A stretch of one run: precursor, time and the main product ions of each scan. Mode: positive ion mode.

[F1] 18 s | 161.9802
# m/z  RelativeIntensity
60.0813  2.3
103.0390  3.1
130.0652  2.6
132.0809  5.3
138.9641  8.0
156.9749  100.0
157.9758  7.4
161.9797  3.0

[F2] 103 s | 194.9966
# m/z  RelativeIntensity
56.9653  10.4
58.0656  30.7
80.8707  4.3
84.9598  15.9
104.1213  4.2
107.0489  4.5
135.0441  100.0
136.0477  7.7
169.0177  6.9
194.9968  4.8

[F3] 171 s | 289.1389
# m/z  RelativeIntensity
62.9821  9.0
63.9713  4.2
70.0584  5.3
80.0477  4.7
90.9767  30.6
100.0396  4.9
109.1007  7.9
149.8182  5.0
185.2120  5.1
197.9163  5.4
271.1265  8.6
289.1389  100.0

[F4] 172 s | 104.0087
# m/z  RelativeIntensity
56.9653  2.2
58.0656  3.6
60.9869  10.8
78.9973  22.8
79.0546  5.1
84.9597  2.2
95.0494  2.4
97.0077  100.0
99.0034  8.6

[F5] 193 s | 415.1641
# m/z  RelativeIntensity
171.0331  2.9
209.0484  4.5
227.0591  34.4
245.0699  100.0
246.0733  5.8
263.0805  45.7
264.0834  2.7
415.1645  23.8

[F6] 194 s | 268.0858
# m/z  RelativeIntensity
107.0491  17.7
116.1469  2.1
145.0651  4.0
168.9860  2.1
171.0332  6.6
189.0432  4.6
209.0487  6.4
221.0967  4.4
222.1006  3.7
227.0593  48.9
243.9451  2.3
245.0699  100.0
246.0737  5.4
249.0914  6.2
250.0956  3.7
263.0802  40.8

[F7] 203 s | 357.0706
# m/z  RelativeIntensity
71.0766  2.8
173.9313  3.4
187.1494  3.8
209.0196  4.3
211.0348  3.9
339.0612  100.0
340.0645  8.0
355.0772  5.4
357.0720  42.7

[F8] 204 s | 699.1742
# m/z  RelativeIntensity
141.8888  3.2
201.9782  2.8
231.8089  3.0
249.0448  8.5
299.0959  4.2
325.0749  50.6
326.0775  6.4
343.0858  48.1
344.0880  4.4
369.0651  100.0
370.0692  11.4
387.0758  92.1
388.0807  10.3
525.9996  3.7

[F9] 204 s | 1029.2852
# m/z  RelativeIntensity
62.9975  5.4
65.0974  5.5
165.8998  7.5
235.9582  6.6
325.0743  35.0
343.0856  39.3
369.0651  100.0
370.0691  8.8
387.0760  93.7
952.0767  7.3

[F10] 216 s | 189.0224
# m/z  RelativeIntensity
56.9653  100.0
84.9602  2.4
105.0698  2.1
133.1017  2.4
145.0414  21.5
153.0387  3.2
154.0462  5.6
161.1319  2.4
171.1173  3.9
181.0193  2.1
189.0226  3.3

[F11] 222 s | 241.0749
# m/z  RelativeIntensity
56.9653  9.9
113.9528  4.3
167.0382  4.4
185.0479  27.4
197.0487  4.7
199.0755  6.7
203.0596  27.1
211.0640  10.2
223.0627  23.1
241.0742  100.0

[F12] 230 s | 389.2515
# m/z  RelativeIntensity
104.0706  6.8
123.8898  8.6
165.0677  7.4
205.7998  6.8
212.8160  8.8
235.2219  8.9
352.8082  8.0
389.2512  100.0

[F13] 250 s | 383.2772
# m/z  RelativeIntensity
79.9879  5.5
148.1190  5.4
383.2785  100.0

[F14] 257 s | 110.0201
# m/z  RelativeIntensity
67.0547  4.7
72.9375  3.3
77.9990  13.3
81.0702  2.5
87.0042  100.0
88.0045  2.7
90.9480  2.5
96.0095  9.3
100.0247  2.6
105.0033  2.6

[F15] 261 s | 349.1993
# m/z  RelativeIntensity
52.8992  5.6
90.9523  5.5
99.0730  7.8
130.0655  20.3
277.3387  6.9
290.3531  7.9
349.1993  100.0

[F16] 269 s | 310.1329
# m/z  RelativeIntensity
91.8677  4.0
172.9052  3.1
213.0797  11.7
231.0906  7.3
239.0965  7.8
251.0963  11.5
257.1067  6.6
269.1061  55.0
270.1092  2.8
287.1168  100.0
288.1204  6.8
305.1278  74.3
306.1313  3.6

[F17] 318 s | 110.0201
# m/z  RelativeIntensity
67.0547  3.3
72.9375  3.8
77.9990  15.8
87.0042  100.0
88.0043  3.8
90.9479  4.3
96.0094  9.5
105.0035  2.1

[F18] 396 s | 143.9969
# m/z  RelativeIntensity
56.9652  13.9
62.9295  5.4
70.0130  21.8
79.0181  92.2
84.9599  100.0
88.0234  53.4
95.1111  2.7
97.0076  5.5
97.0285  3.0
97.9915  3.7
102.9703  13.2
104.0087  4.0
115.0353  2.9
120.0236  4.8
120.9652  7.3
120.9808  3.7
121.9663  31.7
122.0194  84.0
134.0125  4.8

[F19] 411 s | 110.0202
# m/z  RelativeIntensity
67.0546  2.5
72.9375  3.0
77.9990  12.8
86.0065  2.3
87.0042  100.0
88.0042  6.6
90.9480  2.4
96.0094  8.9
97.0095  5.0

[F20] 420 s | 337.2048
# m/z  RelativeIntensity
63.9073  16.9
64.9779  70.6
80.0034  17.3
91.9033  19.3
103.0998  18.4
113.0670  21.2
134.8721  21.0
182.8330  21.8
266.0191  22.1
337.2043  100.0

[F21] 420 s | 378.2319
# m/z  RelativeIntensity
78.9507  5.5
146.8643  7.2
265.0604  6.7
337.2058  23.6
355.2156  100.0
356.2182  7.5
373.2261  18.4

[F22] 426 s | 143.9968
# m/z  RelativeIntensity
56.9653  10.2
60.9581  2.5
62.0117  2.1
62.9296  4.1
70.0130  19.8
79.0181  100.0
84.9599  49.6
88.0233  40.6
97.0080  2.7
97.9911  2.9
102.9705  7.3
103.9557  2.7
116.9718  3.5
120.9649  8.1
121.9663  36.5
122.0193  28.3
134.0128  3.4

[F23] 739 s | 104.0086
# m/z  RelativeIntensity
60.9869  12.3
62.9295  2.4
78.9973  22.9
97.0077  100.0
99.0033  7.6

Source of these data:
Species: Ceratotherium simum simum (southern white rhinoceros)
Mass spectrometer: Q Exactive
Study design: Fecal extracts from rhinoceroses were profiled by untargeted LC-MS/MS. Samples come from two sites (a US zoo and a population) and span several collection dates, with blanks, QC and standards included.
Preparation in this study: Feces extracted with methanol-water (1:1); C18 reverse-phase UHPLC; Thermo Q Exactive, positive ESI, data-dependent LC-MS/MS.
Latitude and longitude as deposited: 32.88 N, 117.23 W
Sex: female
Setting: zoo
Method: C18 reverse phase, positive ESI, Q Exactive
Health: healthy
Material: feces
Extract: methanol-water (1:1)
Study: SD Zoo - Rhino fecal samples 2019
MassIVE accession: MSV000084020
